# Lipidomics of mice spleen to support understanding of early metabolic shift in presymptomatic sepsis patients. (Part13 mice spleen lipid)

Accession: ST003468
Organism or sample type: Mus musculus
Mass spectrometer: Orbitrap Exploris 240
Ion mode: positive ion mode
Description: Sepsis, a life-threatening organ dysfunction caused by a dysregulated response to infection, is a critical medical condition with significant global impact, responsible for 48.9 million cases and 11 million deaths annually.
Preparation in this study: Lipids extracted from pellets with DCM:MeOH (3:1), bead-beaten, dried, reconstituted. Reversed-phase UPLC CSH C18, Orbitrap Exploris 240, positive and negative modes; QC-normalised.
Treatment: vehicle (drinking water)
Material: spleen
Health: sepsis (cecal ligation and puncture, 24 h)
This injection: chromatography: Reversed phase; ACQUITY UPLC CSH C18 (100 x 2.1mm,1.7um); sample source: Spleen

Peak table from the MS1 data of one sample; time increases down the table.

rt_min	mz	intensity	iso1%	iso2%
13.93	1272.359	1.2e6	-	-
13.93	1087.324	9.5e5	103	-
13.93	227.450	6.0e5	-	-
13.94	359.028	3.5e6	-	-
13.94	1223.201	3.3e6	138	-
13.94	1247.357	2.8e6	-	-
13.94	1311.194	2.6e6	97	88
13.94	1224.195	2.4e6	129	-
13.94	1205.326	2.2e6	84	95
13.94	1079.288	2.1e6	-	-
13.94	1310.195	2.0e6	-	-
13.94	268.978	1.9e6	-	-
13.94	1118.333	1.8e6	71	-
13.94	1367.257	1.8e6	124	-
13.94	360.029	1.5e6	-	-
13.94	764.574	1.4e6	-	-
13.94	285.010	1.4e6	-	-
13.94	429.089	1.3e6	-	-
13.94	305.591	1.2e6	-	-
13.94	300.062	1.2e6	-	-
13.94	305.092	1.2e6	-	-
13.94	1333.222	1.1e6	-	-
13.94	1236.358	1.1e6	-	-
13.94	305.331	1.1e6	-	-
13.94	1281.311	1.1e6	-	-
13.94	1133.275	1.0e6	-	-
13.94	305.342	1.0e6	-	-
13.94	1448.256	9.9e5	-	-
13.94	1366.258	9.8e5	-	-
13.94	1180.291	9.5e5	-	-
13.94	1234.356	9.2e5	-	-
13.94	308.026	9.1e5	-	-
13.94	305.841	9.1e5	-	-
13.94	1280.308	7.8e5	-	-
13.94	482.405	6.7e5	-	-
13.95	355.070	3.0e6	31	-
13.95	299.062	2.6e6	-	-
13.95	1163.286	2.5e6	66	44
13.95	1162.283	1.8e6	-	-
13.95	1139.206	1.2e6	107	-
13.95	281.051	8.4e5	-	-
13.95	565.567	8.1e5	-	-
13.95	225.043	7.3e5	-	-
13.95	445.120	7.2e5	-	-
13.96	1157.181	7.8e5	-	-
13.96	1143.205	6.8e5	-	-
13.97	1252.223	1.1e6	75	-
13.97	963.253	1.1e6	-	-
13.97	750.558	8.7e5	-	-
13.98	1082.375	3.0e6	104	88
13.98	1442.256	2.5e6	131	-
13.98	982.296	2.4e6	93	63
13.98	936.306	2.2e6	87	82
13.98	828.649	2.1e6	34	-
13.98	1298.234	1.9e6	-	-
13.98	1279.225	1.8e6	101	67
13.98	998.288	1.6e6	92	93
13.98	965.251	1.4e6	-	-
13.98	1278.223	1.4e6	-	-
13.98	1264.206	1.4e6	111	-
13.98	1072.305	1.2e6	-	-
13.98	1081.361	1.1e6	-	-
13.98	765.576	9.6e5	-	-
13.98	1064.266	8.6e5	-	-
13.98	1342.337	8.3e5	107	-
13.98	565.648	5.5e5	-	-
13.99	1113.340	3.5e6	91	78
13.99	1112.338	3.0e6	-	-
13.99	1324.323	2.8e6	65	-
13.99	1322.323	2.0e6	-	-
13.99	1286.271	1.7e6	-	-
13.99	685.436	1.2e6	-	-
13.99	1284.273	1.1e6	-	-
13.99	1288.270	7.5e5	-	-
14.01	802.667	1.5e6	51	-
14.01	1311.298	4.9e5	86	-
14.01	751.561	4.0e5	-	-
14.01	432.280	2.7e5	-	-
14.02	744.241	1.0e6	-	-
14.02	745.243	8.7e5	-	-
14.02	746.240	7.9e5	47	-
14.02	808.622	6.6e5	-	-
14.02	966.316	6.6e5	-	-
14.02	1159.365	4.1e5	-	-
14.02	610.184	3.7e5	-	-
14.03	776.653	1.3e6	52	-
14.03	1067.644	8.0e5	64	-
14.03	967.318	6.7e5	88	-
14.03	1101.305	3.2e5	-	-
14.04	1134.348	3.3e6	-	-
14.04	1081.237	2.2e6	59	36
14.04	1102.318	2.0e6	97	100
14.04	1116.338	2.0e6	96	-
14.04	1140.733	1.7e6	83	36
14.04	1079.237	1.5e6	103	-
14.04	1203.226	9.9e5	-	-
14.04	1120.329	7.9e5	51	-
14.04	1040.255	7.8e5	-	-
14.04	1039.249	7.1e5	-	-
14.04	1136.345	6.8e5	-	-
14.04	949.200	5.9e5	76	77
14.04	1178.383	5.8e5	-	-
14.04	1178.069	5.2e5	-	-
14.04	1042.253	4.7e5	-	-
14.04	1217.236	4.6e5	-	-
14.04	724.534	4.3e5	-	-
14.04	1345.242	4.2e5	70	-
14.04	1246.281	4.0e5	95	-
14.04	1462.212	2.7e5	-	-
14.05	1095.216	1.6e6	99	100
14.05	1197.140	1.2e6	114	103
14.05	681.484	1.2e6	-	-
14.05	1161.185	1.2e6	56	53
14.05	1159.183	9.3e5	100	-
14.05	1202.226	7.7e5	-	-
14.05	1370.361	4.2e5	124	-
14.05	1448.157	3.2e5	-	-
14.05	1344.244	2.9e5	-	-
14.05	850.252	2.7e5	-	-
14.06	593.598	1.0e6	51	-
14.06	666.687	9.9e5	-	-
14.06	828.685	5.9e5	64	-
14.06	812.698	3.6e5	-	-
14.06	1264.369	3.1e5	-	-
14.06	484.384	2.6e5	-	-
14.07	966.226	2.7e6	86	84
14.07	1476.243	6.8e5	-	-
14.07	1480.241	6.6e5	-	-
14.07	665.461	4.5e5	-	-
14.07	1024.289	4.1e5	60	-
14.07	1022.290	3.7e5	-	-
14.07	1229.305	3.6e5	-	-
14.07	438.379	3.3e5	-	-
14.07	1124.193	3.2e5	-	-
14.07	1132.276	3.2e5	-	-
14.08	878.700	6.6e5	56	-
14.08	1281.377	6.4e5	105	-
14.08	677.549	3.3e5	-	-
14.09	1194.232	3.2e5	-	-
14.09	1430.236	3.0e5	104	-
14.10	624.630	6.2e5	46	-
14.10	648.593	3.4e5	-	-
14.10	698.255	3.0e5	-	-
14.10	653.548	2.8e5	-	-
14.12	1158.289	3.1e6	110	108
14.12	1137.172	1.1e6	100	66
14.12	634.613	9.5e5	41	-
14.12	1143.267	7.6e5	-	-
14.12	1142.260	6.0e5	-	-
14.12	1299.349	3.8e5	-	-
14.12	1157.269	3.5e5	-	-
14.12	1010.253	3.5e5	101	-
14.12	1359.259	3.2e5	-	-
14.12	833.606	3.0e5	-	-
14.13	1190.312	2.5e6	104	104
14.13	1252.225	1.5e6	68	37
14.13	1262.358	1.4e6	115	104
14.13	1250.225	1.4e6	79	-
14.13	648.629	1.0e6	52	-
14.13	982.254	9.6e5	85	82
14.13	1054.372	8.4e5	-	-
14.13	1140.215	8.2e5	91	-
14.13	1157.183	6.7e5	50	-
14.13	1100.217	6.4e5	80	64
14.13	852.685	6.1e5	45	-
14.13	758.606	5.1e5	49	-
14.13	656.595	5.0e5	-	-
14.13	670.610	4.3e5	-	-
14.13	1166.282	4.3e5	-	-
14.13	674.608	3.5e5	-	-
14.13	707.703	3.4e5	-	-
14.13	793.613	3.1e5	-	-
14.13	685.204	2.8e5	-	-
14.14	1025.342	9.0e5	93	60
14.14	1024.341	7.7e5	-	-
14.14	1354.253	7.4e5	108	-
14.14	1053.372	6.6e5	-	-
14.14	1417.284	5.4e5	-	-
14.14	1052.373	5.4e5	-	-
14.14	1038.351	4.6e5	99	-
14.14	1348.155	3.4e5	114	83
14.14	1196.314	3.1e5	-	-
14.15	1358.253	4.3e5	-	-
14.15	1420.276	4.2e5	-	-
14.15	1246.289	3.2e5	-	-
14.15	388.254	2.8e5	-	-
14.16	1218.256	3.2e6	112	-
14.16	1206.232	2.9e6	71	-
14.16	1221.255	2.6e6	-	-
14.16	798.682	2.5e6	60	16
14.16	820.664	2.0e6	54	-
14.16	770.258	1.2e6	-	-
14.16	1202.227	9.5e5	113	-
14.16	690.603	9.4e5	54	-
14.16	1223.253	9.1e5	-	-
14.16	1233.373	8.6e5	65	-
14.16	1161.184	8.2e5	-	-
14.16	695.560	6.6e5	-	-
14.16	1294.283	5.4e5	-	-
14.16	918.696	4.7e5	70	-
14.16	983.297	4.2e5	-	-
14.16	854.699	4.0e5	47	-
14.16	1071.132	3.3e5	-	-
14.16	1069.133	3.1e5	-	-
14.17	1224.302	3.3e6	122	-
14.17	1323.323	2.0e6	-	-
14.17	1326.320	1.3e6	-	-
14.17	709.515	8.9e5	-	-
14.17	772.257	7.7e5	48	-
14.17	1253.331	5.2e5	-	-
14.17	701.409	5.1e5	-	-
14.17	463.131	3.2e5	-	-
14.17	570.458	3.2e5	-	-
14.17	1481.244	3.2e5	-	-
14.17	596.223	3.0e5	-	-
14.18	888.304	2.3e6	-	-
14.18	889.304	2.1e6	76	49
14.18	844.679	2.0e6	46	-
14.18	1273.258	6.1e5	-	-
14.18	1285.364	5.1e5	-	-
14.18	1446.375	4.8e5	-	-
14.18	468.389	3.7e5	-	-
14.18	639.659	3.1e5	-	-
14.19	738.550	2.7e6	-	-
14.19	1280.366	2.4e6	-	-
14.19	1283.366	2.0e6	-	-
14.19	1267.344	9.9e5	62	-
14.19	1344.333	5.2e5	-	-
14.19	297.083	4.4e5	-	-
14.20	1140.732	2.6e6	54	-
14.20	1130.347	7.3e5	-	-
14.21	203.086	2.8e6	-	-
14.21	758.258	2.7e6	61	62
14.21	1296.522	2.7e6	75	-
14.21	1335.392	2.7e6	-	-
14.21	1321.378	2.1e6	-	-
14.21	359.029	1.9e6	32	-
14.21	299.062	1.9e6	-	-
14.21	355.070	1.7e6	-	-
14.21	1297.104	1.6e6	-	-
14.21	1294.107	1.5e6	92	-
14.21	1279.343	1.3e6	-	-
14.21	1388.290	1.1e6	-	-
14.21	1068.648	1.0e6	-	-
14.21	323.597	8.7e5	-	-
14.21	324.097	8.4e5	-	-
14.21	323.847	7.9e5	-	-
14.21	324.347	7.8e5	-	-
14.21	225.043	7.7e5	-	-
14.21	324.335	7.4e5	-	-
14.21	323.836	7.4e5	-	-
14.21	1365.437	7.4e5	-	-
14.21	818.663	6.2e5	-	-
14.21	526.431	6.1e5	-	-
14.21	556.442	5.5e5	-	-
14.21	848.514	4.6e5	-	-
14.21	372.102	3.8e5	-	-
14.22	1259.329	1.9e6	125	-
14.22	285.010	9.8e5	-	-
14.22	268.978	8.1e5	-	-
14.22	1310.381	7.6e5	-	-
14.22	324.596	7.0e5	-	-
14.23	837.681	2.1e6	-	-
14.23	870.696	1.1e6	-	-
14.23	702.214	7.9e5	-	-
14.23	610.625	6.6e5	-	-
14.23	628.195	5.7e5	-	-
14.23	629.197	5.1e5	-	-
14.25	1281.368	2.9e6	101	-
14.25	1284.364	1.3e6	-	-
14.25	1356.320	8.9e5	-	-
14.25	1413.376	7.2e5	137	-
14.25	548.504	5.9e5	-	-
14.25	986.231	5.0e5	-	-
14.25	1151.308	5.0e5	-	-
14.26	1162.346	1.1e6	70	-
14.26	1160.350	7.7e5	-	-
14.26	1285.276	5.3e5	-	-
14.26	297.082	4.6e5	-	-
14.26	1147.329	4.1e5	-	-
14.26	1191.261	4.1e5	-	-
14.26	1253.330	2.8e5	-	-
14.26	765.576	2.7e5	-	-
14.27	656.619	1.6e6	50	-
14.27	642.603	1.3e6	56	-
14.27	687.515	1.2e6	43	-
14.27	597.545	1.1e6	-	-
14.27	341.305	1.0e6	-	-
14.27	1232.041	9.0e5	74	-
14.27	313.274	8.8e5	-	-
14.27	1308.301	6.5e5	-	-
14.27	920.710	4.4e5	-	-
14.27	776.233	3.5e5	-	-
14.27	1444.381	2.7e5	114	-
14.28	750.407	1.1e6	59	56
14.28	1310.301	8.9e5	67	56
14.28	1328.316	7.8e5	-	-
14.28	755.501	3.9e5	-	-
14.28	677.485	3.5e5	-	-
14.29	894.695	2.4e6	52	19
14.29	1085.308	1.5e6	93	48
14.29	1084.305	1.3e6	-	-
14.29	1146.265	1.3e6	-	-
14.29	1098.322	5.0e5	-	-
14.29	749.485	4.7e5	-	-
14.29	1178.303	3.6e5	-	-
14.29	982.259	3.4e5	-	-
14.29	1143.261	2.9e5	-	-
14.29	778.231	2.9e5	-	-
14.29	740.221	2.7e5	-	-
14.30	1112.340	2.3e6	106	-
14.30	1099.326	9.3e5	107	76
14.30	1160.285	8.2e5	68	-
14.30	1123.241	7.2e5	49	-
14.30	1446.381	5.0e5	-	-
14.30	1287.273	4.9e5	91	-
14.30	1284.279	4.9e5	-	-
14.30	950.802	4.2e5	-	-
14.30	1372.269	3.8e5	-	-
14.30	1355.340	3.1e5	-	-
14.30	850.252	2.9e5	66	-
14.31	1156.391	2.8e6	96	78
14.31	721.596	1.5e6	41	-
14.31	1115.194	1.4e6	-	-
14.31	1115.516	1.4e6	96	53
14.31	640.588	1.3e6	45	-
14.31	1155.381	1.3e6	-	-
14.31	645.543	1.1e6	46	-
14.31	1038.271	1.0e6	79	-
14.31	1115.482	1.0e6	108	-
14.31	716.640	9.9e5	43	-
14.31	359.029	9.2e5	-	-
14.31	355.070	8.7e5	31	-
14.31	1141.367	6.9e5	-	-
14.31	1037.269	5.7e5	-	-
14.31	661.517	5.4e5	-	-
14.31	1340.334	5.0e5	100	-
14.31	705.501	4.4e5	-	-
14.31	624.237	4.3e5	-	-
14.31	285.010	4.3e5	-	-
14.31	279.093	3.7e5	-	-
14.31	1099.218	3.5e5	-	-
14.31	1269.341	3.4e5	-	-
14.31	963.712	3.4e5	55	-
14.31	1448.258	3.4e5	-	-
14.31	610.183	3.1e5	-	-
14.31	1392.186	3.1e5	-	-
14.32	778.590	2.4e6	50	-
14.32	666.603	5.6e5	-	-
14.32	751.560	4.3e5	-	-
14.32	777.233	4.1e5	-	-
14.32	666.687	3.9e5	-	-
14.32	1482.238	3.4e5	-	-
14.33	1186.358	1.9e6	104	-
14.33	749.548	9.3e5	-	-
14.33	950.285	7.7e5	70	73
14.33	1147.266	5.5e5	-	-
14.33	593.598	2.8e5	-	-
14.33	671.559	2.7e5	-	-
14.34	744.593	1.9e6	62	-
14.34	1011.325	1.3e6	93	58
14.34	1010.324	1.2e6	-	-
14.34	1281.304	9.3e5	104	80
14.34	1338.384	4.6e5	78	-
14.34	772.622	4.0e5	-	-
14.34	765.522	3.2e5	-	-
14.34	786.641	3.0e5	-	-
14.34	800.655	2.9e5	-	-
14.34	295.957	2.7e5	-	-
14.36	774.357	6.5e5	-	-
14.36	1336.386	3.2e5	-	-
14.37	1479.241	1.2e6	-	-
14.37	1355.363	5.9e5	-	-
14.38	772.274	1.7e6	78	59
14.38	870.695	1.1e6	56	21
14.38	368.425	2.9e5	-	-
14.39	686.585	3.0e6	49	15
14.39	707.704	1.9e6	54	17
14.39	1318.232	1.2e6	105	45
14.39	693.689	6.5e5	54	-
14.39	749.750	3.6e5	-	-
14.39	607.566	3.1e5	-	-
14.39	629.549	3.0e5	-	-
14.39	1460.314	2.8e5	-	-
14.40	1176.211	8.3e5	113	98
14.40	948.307	3.7e5	-	-
14.40	1280.372	3.7e5	-	-
14.40	1283.375	3.4e5	-	-
14.40	657.586	3.0e5	-	-
14.41	892.244	3.5e6	88	75
14.41	604.603	1.3e6	51	-
14.41	1477.242	1.3e6	-	-
14.41	1232.273	8.8e5	96	108
14.41	1308.399	5.1e5	-	-
14.41	1306.399	3.7e5	-	-
14.41	661.538	2.9e5	-	-
14.41	681.688	2.7e5	-	-
14.42	644.596	2.7e6	45	12
14.42	695.703	1.2e6	51	-
14.42	1480.242	9.1e5	-	-
